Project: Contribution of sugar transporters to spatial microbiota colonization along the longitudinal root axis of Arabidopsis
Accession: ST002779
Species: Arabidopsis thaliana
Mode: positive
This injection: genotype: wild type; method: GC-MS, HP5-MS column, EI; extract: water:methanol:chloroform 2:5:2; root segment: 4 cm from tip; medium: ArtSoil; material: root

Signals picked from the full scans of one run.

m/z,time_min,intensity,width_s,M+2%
98.071,16.76,3.9e3,3,-
96.056,16.76,3.8e3,3,-
264.241,16.76,2.6e3,2,-
84.056,16.77,4.1e3,3,-
145.067,16.77,4.0e3,4,-
199.114,16.77,3.3e3,3,-
185.097,16.77,2.7e3,3,-
314.284,16.78,3.1e3,2,-
77.029,16.79,6.8e3,1,-
93.069,16.79,8.6e3,2,-
91.054,16.79,7.3e3,2,-
335.237,16.79,3.5e3,3,-
131.078,16.79,3.1e3,1,-
335.234,16.80,3.0e3,2,-
364.176,16.84,4.2e3,2,-
189.074,16.84,3.1e3,2,-
337.252,16.84,2.4e3,1,-
305.133,16.84,2.3e3,2,-
217.099,16.84,8.0e3,2,-
394.178,16.84,3.4e3,2,-
393.174,16.84,2.4e3,2,-
103.055,16.84,2.6e3,4,-
207.115,16.86,4.6e3,2,-
281.050,16.86,2.2e3,5,-
372.189,16.86,7.7e3,2,-
207.117,16.86,4.2e3,2,-
191.088,16.86,3.4e3,3,-
221.082,16.87,2.7e3,3,-
217.099,16.89,3.5e3,2,-
78.024,16.90,5.0e3,21,-
171.081,16.93,5.9e3,2,-
84.056,16.93,2.9e3,2,-
85.048,16.93,2.9e3,2,-
99.065,16.93,2.5e3,2,-
359.294,16.93,1.9e4,2,9
132.058,16.93,1.6e4,2,-
201.128,16.93,1.4e4,2,-
69.069,16.93,1.2e4,2,-
185.097,16.93,1.1e4,2,-
313.253,16.93,1.0e4,2,-
143.051,16.93,1.0e4,2,-
67.053,16.93,8.8e3,2,-
95.084,16.93,8.5e3,2,-
133.064,16.93,8.4e3,1,-
257.190,16.93,8.4e3,2,-
81.069,16.93,8.4e3,2,-
98.072,16.93,7.3e3,2,-
61.010,16.93,7.2e3,2,-
297.222,16.93,6.4e3,2,-
83.084,16.93,6.3e3,2,-
243.174,16.93,4.7e3,2,-
187.113,16.93,4.5e3,2,-
297.289,16.93,4.4e3,2,-
241.160,16.93,4.4e3,2,-
97.098,16.93,4.3e3,2,-
111.080,16.93,4.3e3,2,-
271.206,16.93,4.1e3,2,-
69.030,16.93,3.8e3,1,-
97.063,16.93,3.7e3,1,-
217.096,16.93,3.7e3,3,-
299.237,16.93,3.5e3,1,-
215.144,16.93,3.4e3,2,-
93.068,16.93,3.3e3,2,-
109.100,16.93,3.2e3,2,-
71.084,16.93,3.0e3,2,-
255.173,16.93,2.7e3,2,-
199.112,16.93,2.6e3,2,-
89.040,16.93,2.5e3,2,-
112.087,16.93,2.4e3,2,-
173.097,16.93,2.4e3,2,-
121.099,16.93,2.3e3,2,-
72.038,16.93,4.9e3,2,-
227.143,16.93,2.8e3,2,-
223.203,16.93,2.3e3,2,-
159.081,16.94,3.8e3,2,-
281.048,16.97,2.4e3,5,-
243.064,16.97,6.2e3,2,-
133.044,16.97,5.0e3,2,-
73.123,16.97,4.1e3,3,-
432.195,16.97,2.4e3,2,-
243.118,16.97,1.2e4,3,-
407.089,16.97,1.1e4,2,19
255.085,16.97,8.8e3,2,27
369.110,16.97,8.2e3,2,-
344.147,16.97,8.2e3,2,-
133.013,16.97,6.7e3,2,-
131.034,16.97,6.3e3,70,-
318.145,16.97,5.5e3,2,18
242.113,16.97,5.4e3,2,-
345.141,16.97,4.8e3,2,-
394.118,16.97,4.8e3,2,-
204.098,16.97,4.5e3,3,-
387.139,16.97,4.3e3,2,-
228.030,16.97,4.2e3,2,-
225.045,16.97,3.2e3,2,-
433.202,16.97,3.2e3,2,30
244.116,16.97,2.9e3,2,-
181.066,16.97,2.4e3,2,-
230.108,16.97,2.3e3,2,-
343.150,16.98,1.8e4,2,-
